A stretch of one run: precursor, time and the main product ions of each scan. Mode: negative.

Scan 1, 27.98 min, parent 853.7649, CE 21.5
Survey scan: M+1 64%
[64.9406 2.4]; [94.8651 4.6]; [112.9850 2.6]; [216.7530 2.8]; [254.8017 3.2]; [300.3372 3.1]; [853.7658 100.0]

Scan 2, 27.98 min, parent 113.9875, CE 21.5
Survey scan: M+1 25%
[59.0485 4.4]; [68.9942 100.0]; [69.9976 92.7]; [113.9874 20.0]

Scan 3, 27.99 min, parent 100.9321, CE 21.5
[99.9243 35.2]; [100.9245 44.5]; [100.9322 100.0]; [100.9445 54.8]

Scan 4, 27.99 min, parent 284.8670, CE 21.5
[112.9842 27.2]; [158.8899 8.4]; [223.0290 4.3]; [252.8769 100.0]

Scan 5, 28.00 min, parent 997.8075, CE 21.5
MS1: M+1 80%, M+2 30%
[195.1943 76.4]; [395.3850 98.9]; [547.6689 81.6]; [580.5627 100.0]; [597.1778 77.1]

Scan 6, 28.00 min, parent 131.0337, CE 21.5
[87.0436 98.9]; [99.9240 57.4]; [113.9249 100.0]; [118.8534 21.6]; [131.0336 56.5]

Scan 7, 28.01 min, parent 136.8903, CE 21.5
[93.0331 11.1]; [93.0444 5.5]; [136.8905 100.0]

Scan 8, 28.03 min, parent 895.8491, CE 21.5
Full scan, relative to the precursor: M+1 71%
[697.7660 0.6]; [745.1705 0.6]; [753.2219 0.6]; [763.2750 0.7]; [851.8623 1.2]; [895.8478 100.0]

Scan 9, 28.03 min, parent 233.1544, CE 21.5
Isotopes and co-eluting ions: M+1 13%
[56.0126 1.4]; [83.0486 2.9]; [112.9843 4.1]; [138.9989 10.2]; [159.8923 1.3]; [188.9415 4.0]; [200.9399 3.4]; [201.9393 4.0]; [233.1543 100.0]

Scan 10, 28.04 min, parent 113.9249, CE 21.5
[59.0486 5.1]; [68.9942 100.0]; [69.9929 20.1]; [69.9975 92.3]; [113.9248 26.0]

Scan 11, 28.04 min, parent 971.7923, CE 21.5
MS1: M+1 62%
[70.7241 71.0]; [70.7285 100.0]; [71.1881 22.5]; [98.8469 27.9]; [102.1091 23.0]; [139.4230 23.5]; [317.9209 28.2]

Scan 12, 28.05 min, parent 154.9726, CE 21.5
[58.9899 9.2]; [60.9856 21.0]; [68.9942 18.3]; [70.9342 6.1]; [112.9841 100.0]

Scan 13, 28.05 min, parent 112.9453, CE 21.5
[68.9942 100.0]

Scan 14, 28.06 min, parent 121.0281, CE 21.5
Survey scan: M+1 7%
[51.0157 2.1]; [71.0879 10.6]; [79.9618 2.4]; [121.0281 100.0]

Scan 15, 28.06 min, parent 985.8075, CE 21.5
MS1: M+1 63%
[70.8951 100.0]; [72.8783 18.4]; [174.1369 19.6]; [240.0607 17.0]; [618.6978 19.9]

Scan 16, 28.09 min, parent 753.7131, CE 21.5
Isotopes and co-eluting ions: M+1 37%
[59.9973 0.8]; [119.9924 0.8]; [265.8985 0.9]; [485.9218 1.0]; [709.7207 4.7]; [753.7127 100.0]

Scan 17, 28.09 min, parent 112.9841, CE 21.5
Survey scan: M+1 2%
[68.9942 100.0]; [112.9842 10.1]

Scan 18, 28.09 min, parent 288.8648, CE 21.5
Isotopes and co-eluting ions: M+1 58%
[162.8871 9.7]; [256.8748 100.0]

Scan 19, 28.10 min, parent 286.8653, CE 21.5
[70.9080 3.6]; [112.9839 26.7]; [160.8877 10.4]; [252.8738 4.1]; [254.8750 100.0]

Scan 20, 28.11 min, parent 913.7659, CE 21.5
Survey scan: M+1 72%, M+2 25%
[353.9053 3.4]; [812.8939 4.3]; [829.6990 4.3]; [913.7654 100.0]

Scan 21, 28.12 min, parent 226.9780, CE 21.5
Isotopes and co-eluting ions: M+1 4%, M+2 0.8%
[68.9942 7.0]; [112.9841 100.0]

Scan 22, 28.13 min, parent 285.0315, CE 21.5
[112.9842 35.1]; [158.8892 11.7]; [223.0272 3.9]; [252.8767 100.0]

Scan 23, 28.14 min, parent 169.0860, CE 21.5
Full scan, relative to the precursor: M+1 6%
[70.3921 42.4]; [76.6069 4.6]; [86.1502 4.8]; [118.7539 4.4]; [125.0957 100.0]; [169.0858 34.5]

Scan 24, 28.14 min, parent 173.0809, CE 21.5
[61.9865 7.9]; [78.9526 5.3]; [94.0939 4.6]; [100.9437 6.2]; [111.0802 54.2]; [112.9842 14.6]; [129.8780 19.7]; [173.0809 100.0]

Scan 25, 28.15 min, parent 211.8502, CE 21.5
[118.9228 30.0]; [167.1066 3.1]; [179.8582 100.0]; [180.8582 44.8]; [211.8484 15.6]

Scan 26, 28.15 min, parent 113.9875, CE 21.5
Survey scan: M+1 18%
[59.0485 6.7]; [68.9942 100.0]; [69.9975 87.4]; [113.9876 19.3]

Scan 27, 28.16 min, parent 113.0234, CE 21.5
[68.9942 100.0]

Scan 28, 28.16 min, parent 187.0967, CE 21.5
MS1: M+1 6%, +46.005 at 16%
[59.0124 2.3]; [99.9243 2.6]; [115.9191 4.6]; [125.0959 42.5]; [142.8968 14.6]; [143.8980 21.0]; [158.8920 27.7]; [159.8927 27.6]; [187.0968 100.0]

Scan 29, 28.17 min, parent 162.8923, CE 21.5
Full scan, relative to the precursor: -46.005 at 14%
[73.9585 2.7]; [101.9228 3.7]; [118.9915 11.2]; [119.0492 5.5]; [162.8925 100.0]

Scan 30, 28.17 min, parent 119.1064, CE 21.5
[61.9866 81.2]; [78.9953 40.7]; [100.9242 100.0]

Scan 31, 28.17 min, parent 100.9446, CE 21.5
[99.9243 30.9]; [100.9245 48.1]; [100.9321 100.0]; [100.9445 48.6]; [101.0227 2.2]

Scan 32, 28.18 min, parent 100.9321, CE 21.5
[81.9615 2.0]; [100.9321 100.0]

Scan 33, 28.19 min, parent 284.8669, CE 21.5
[112.9841 33.1]; [158.8895 11.4]; [252.8768 100.0]; [284.8685 3.1]

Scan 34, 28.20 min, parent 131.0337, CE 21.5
[66.0208 19.2]; [85.0644 36.7]; [87.0435 100.0]; [99.9237 27.4]; [113.9246 80.3]; [131.0336 43.3]

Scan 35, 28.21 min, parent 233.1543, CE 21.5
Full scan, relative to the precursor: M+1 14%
[83.0487 2.6]; [100.9243 1.8]; [112.9845 2.9]; [138.9988 5.6]; [144.9499 1.3]; [159.8927 1.4]; [167.0138 1.5]; [174.7970 1.4]; [188.9420 2.4]; [200.9002 2.1]; [200.9391 3.5]; [201.9404 3.6]; [233.1543 100.0]

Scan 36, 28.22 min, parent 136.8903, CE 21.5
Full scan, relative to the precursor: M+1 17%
[93.0329 8.1]; [93.0444 2.8]; [99.1008 1.7]; [133.1145 1.9]; [136.8904 100.0]

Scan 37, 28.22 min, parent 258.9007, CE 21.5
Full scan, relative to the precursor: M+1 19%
[112.9841 4.0]; [164.8877 26.0]; [200.8581 100.0]

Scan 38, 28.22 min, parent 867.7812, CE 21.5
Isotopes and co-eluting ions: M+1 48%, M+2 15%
[110.8465 7.2]; [125.0597 6.4]; [267.7970 6.6]; [306.1099 6.7]; [433.3682 11.1]; [475.4149 70.8]; [630.0894 7.3]; [823.7976 7.4]; [867.7828 100.0]

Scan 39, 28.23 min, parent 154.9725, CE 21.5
[58.9899 9.6]; [60.9856 24.2]; [68.9942 15.8]; [112.9842 100.0]

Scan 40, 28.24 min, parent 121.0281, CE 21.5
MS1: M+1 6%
[52.4849 1.7]; [57.3459 1.8]; [58.6476 1.9]; [68.5638 1.9]; [69.4298 11.8]; [69.4341 25.2]; [78.3114 1.9]; [80.2336 1.9]; [82.8427 1.7]; [85.4589 1.8]; [95.8508 2.2]; [97.2678 2.9]; [121.0281 100.0]

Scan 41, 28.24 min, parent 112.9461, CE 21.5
[68.9942 100.0]

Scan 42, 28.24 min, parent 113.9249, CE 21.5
[57.0330 3.4]; [59.0486 3.7]; [68.9942 100.0]; [69.9976 91.7]; [113.9248 29.9]

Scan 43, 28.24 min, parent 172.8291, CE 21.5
[59.0122 4.1]; [67.9445 3.2]; [76.9572 6.2]; [78.9530 9.3]; [111.0801 32.9]; [112.9842 12.5]; [129.8778 10.5]; [142.1440 3.3]; [156.8928 5.4]; [172.8296 100.0]

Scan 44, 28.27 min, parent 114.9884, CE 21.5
[68.9942 100.0]; [70.8937 23.9]; [70.8978 17.2]; [80.0350 6.6]; [97.9297 13.0]; [99.9243 76.8]; [114.9883 16.1]

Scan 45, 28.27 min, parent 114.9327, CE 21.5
[68.9942 74.7]; [97.9300 12.3]; [99.9241 27.7]; [114.9327 100.0]

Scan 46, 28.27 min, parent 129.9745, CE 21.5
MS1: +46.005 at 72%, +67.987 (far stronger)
[50.6738 17.4]; [57.3912 15.7]; [60.4514 16.2]; [61.9869 89.3]; [70.5325 35.3]; [70.5368 100.0]; [83.5459 18.0]; [87.0434 28.1]; [97.6006 16.2]; [106.4767 18.5]; [108.7023 20.2]; [113.9251 30.6]

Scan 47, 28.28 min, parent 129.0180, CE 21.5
[61.9868 97.5]; [85.0279 100.0]; [101.0228 96.4]; [129.0179 67.2]

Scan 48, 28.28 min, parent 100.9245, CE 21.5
[57.0330 5.4]; [100.9245 100.0]

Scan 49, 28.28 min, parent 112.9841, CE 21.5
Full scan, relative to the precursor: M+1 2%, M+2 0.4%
[68.9942 100.0]; [112.9842 9.4]

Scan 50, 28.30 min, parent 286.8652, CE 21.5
[112.9840 27.7]; [160.8878 13.4]; [254.8752 100.0]; [255.8760 4.6]

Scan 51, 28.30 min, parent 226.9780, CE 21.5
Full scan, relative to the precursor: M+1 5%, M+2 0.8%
[68.9942 7.1]; [112.9841 100.0]

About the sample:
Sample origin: Solanum lycopersicum
Instrument: Thermo Q Exactive Plus Orbitrap
Preparation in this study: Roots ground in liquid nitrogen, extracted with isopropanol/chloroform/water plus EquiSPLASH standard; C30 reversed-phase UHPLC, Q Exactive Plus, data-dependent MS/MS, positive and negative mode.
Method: C30 reversed phase, negative mode
Strain: Moneymaker
Extract: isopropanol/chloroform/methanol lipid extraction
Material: roots
Treatment: hypoxia (48 h waterlogging)
Project: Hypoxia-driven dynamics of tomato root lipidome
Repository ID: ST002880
